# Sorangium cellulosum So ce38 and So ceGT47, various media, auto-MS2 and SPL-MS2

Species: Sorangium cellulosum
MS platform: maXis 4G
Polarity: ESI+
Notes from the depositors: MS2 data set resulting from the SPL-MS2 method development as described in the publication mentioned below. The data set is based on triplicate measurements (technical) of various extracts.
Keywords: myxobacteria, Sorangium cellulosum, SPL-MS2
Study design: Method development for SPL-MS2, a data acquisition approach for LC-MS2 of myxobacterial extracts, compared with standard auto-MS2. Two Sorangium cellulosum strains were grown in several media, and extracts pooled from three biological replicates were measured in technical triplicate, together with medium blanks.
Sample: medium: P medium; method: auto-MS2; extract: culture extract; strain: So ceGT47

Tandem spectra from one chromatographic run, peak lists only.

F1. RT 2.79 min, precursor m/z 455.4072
**Large [>20%]** 215.139
**Medium [5-20%]** 195.076 213.086 216.142 241.081 292.127 312.683 312.934 358.199 378.870 384.868 419.212 433.886 434.218

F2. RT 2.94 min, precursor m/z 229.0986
**Large [>20%]** 181.097
**Medium [5-20%]** 156.892 182.100

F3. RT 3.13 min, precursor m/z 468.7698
**Large [>20%]** 172.116 217.137 218.140 233.127 261.122 303.143 346.179 346.681 400.197 431.236
**Medium [5-20%]** 278.150 389.199 401.192 466.243

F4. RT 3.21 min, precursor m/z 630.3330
**Large [>20%]** 197.129 217.118 244.129 310.212 312.192 318.164 411.259 412.262 627.370 628.373
**Medium [5-20%]** 211.144 245.131 391.198 393.249

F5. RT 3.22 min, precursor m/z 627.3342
**Large [>20%]** 197.128 217.118 244.129 310.212 312.191 318.165 411.259 412.262 528.299
**Medium [5-20%]** 211.143 294.180 314.170 383.265 393.248

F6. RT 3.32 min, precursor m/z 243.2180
**Large [>20%]** 187.120 215.116

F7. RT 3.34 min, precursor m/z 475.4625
**Large [>20%]** 197.128 233.128 261.123 279.134 376.186
**Medium [5-20%]** 169.134 197.164 226.125 234.131 262.107 262.125 280.138 360.191 377.187

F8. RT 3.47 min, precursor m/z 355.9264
**Large [>20%]** 199.180 239.114 290.160 296.135 308.171 314.145
**Medium [5-20%]** 195.086 211.120 244.129 245.139 251.151 297.137 309.174 315.149

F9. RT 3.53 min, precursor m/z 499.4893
**Large [>20%]** 217.118 314.170 346.151 363.177 446.213 474.208 475.211
**Medium [5-20%]** 266.124 272.138 296.161 315.173 318.156 328.680 347.153

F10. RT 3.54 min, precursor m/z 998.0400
**Large [>20%]** 474.208 684.345 685.348
**Medium [5-20%]** 314.169 346.151 363.176 446.213 475.210 524.306 571.260 656.349 657.351 686.349
**Small [<5%]** 525.308

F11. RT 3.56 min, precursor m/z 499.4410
**Large [>20%]** 217.118 314.171 346.151 363.176 446.213 474.208
**Medium [5-20%]** 218.121 266.125 272.137 296.159 315.173 318.155 328.679 475.210

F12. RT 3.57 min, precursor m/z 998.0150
**Large [>20%]** 474.208 656.350 684.345 685.347
**Medium [5-20%]** 314.171 346.150 446.214 475.210 476.260 524.305 571.259 657.353 686.351 781.394

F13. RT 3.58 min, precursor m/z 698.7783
**Large [>20%]** 211.144 217.118 312.191 318.166 482.295 528.301
**Medium [5-20%]** 268.164 294.180 313.193 314.171 383.226 510.293 529.302 684.344

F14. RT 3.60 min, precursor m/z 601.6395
**Large [>20%]** 233.164 261.160 357.200 397.191
**Medium [5-20%]** 228.134 229.092 234.168 366.175 375.202 436.223 436.725 487.297 494.235 599.331

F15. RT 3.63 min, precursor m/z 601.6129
**Large [>20%]** 233.164 261.159 314.171 375.201 439.243 474.208 499.258 500.254 599.327
**Medium [5-20%]** 234.168 357.196 487.299 499.758 500.752

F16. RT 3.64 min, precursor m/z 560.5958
**Large [>20%]** 245.113
**Medium [5-20%]** 169.098 217.132 246.116 298.154 316.165 392.180 489.235
**Small [<5%]** 317.167 393.183 413.216 490.238 503.769 551.805

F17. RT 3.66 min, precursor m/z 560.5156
**Large [>20%]** 245.112 499.259
**Medium [5-20%]** 169.096 211.145 217.133 246.115 298.155 316.164 392.180 393.185 448.731 489.231 499.757 500.262

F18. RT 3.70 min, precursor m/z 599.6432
**Large [>20%]** 181.097 314.171 320.169 371.238 434.267 434.770 439.243 440.250 499.257 499.760 502.273 512.610 512.945 582.304

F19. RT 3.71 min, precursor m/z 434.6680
**Large [>20%]** 216.134 227.103 244.128 297.193 313.190 353.218 412.256 428.286
**Medium [5-20%]** 198.124 256.167 287.208 315.202 354.220 369.247

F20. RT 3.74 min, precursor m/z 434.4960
**Large [>20%]** 244.128 315.204 428.285
**Medium [5-20%]** 216.133 227.103 244.164 256.164 270.182 297.191 326.854 353.215 369.249 384.714 412.253

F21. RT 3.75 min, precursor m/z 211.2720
**Large [>20%]** 154.074 155.156 183.149 184.150 194.118 209.128
**Medium [5-20%]** 166.124 168.139

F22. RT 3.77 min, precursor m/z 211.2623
**Large [>20%]** 154.074 183.150
**Medium [5-20%]** 167.154 194.119 209.130

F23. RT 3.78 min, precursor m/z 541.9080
**Large [>20%]** 244.129
**Medium [5-20%]** 211.144 216.098 216.135 227.102 245.132 303.131 320.153 370.719 379.685 380.190 431.221 513.286 530.292

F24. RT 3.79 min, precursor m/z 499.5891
**Large [>20%]** 217.118 314.170 328.681 346.150 363.177 446.214 474.208 475.211
**Medium [5-20%]** 211.145 240.136 266.124 318.156 387.201 414.217

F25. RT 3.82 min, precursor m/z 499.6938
**Large [>20%]** 217.117 314.169 315.174 346.150 363.177 387.201 446.212 474.208 475.209
**Medium [5-20%]** 272.137 318.157 328.679 364.179 447.214

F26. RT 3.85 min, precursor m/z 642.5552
**Large [>20%]** 279.134 366.165
**Medium [5-20%]** 249.160 277.154 280.136 316.187 348.156 364.185 367.169 368.171 640.365
**Small [<5%]** 182.081 213.089 394.244

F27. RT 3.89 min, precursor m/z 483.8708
**Large [>20%]** 185.165 215.139 272.160
**Medium [5-20%]** 155.081 213.159 216.142 226.153 254.148 255.133 268.163 270.181 273.162 385.245 386.246

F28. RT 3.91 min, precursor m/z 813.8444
**Large [>20%]** 312.191 318.166 528.301 529.303 597.322 598.327
**Medium [5-20%]** 211.144 217.118 286.139 294.181 313.194 383.191 496.273 530.308

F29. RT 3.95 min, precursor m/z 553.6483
**Large [>20%]** 230.113 244.128
**Medium [5-20%]** 211.145 212.102 213.086 217.134 229.155 230.154 231.116 245.131 325.185 329.179 343.193 440.247

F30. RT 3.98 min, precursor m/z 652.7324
**Large [>20%]** 244.130 440.250
**Medium [5-20%]** 197.128 213.160 245.132 310.213 409.281 441.253
**Small [<5%]** 169.133 185.165 311.215 381.286 410.283
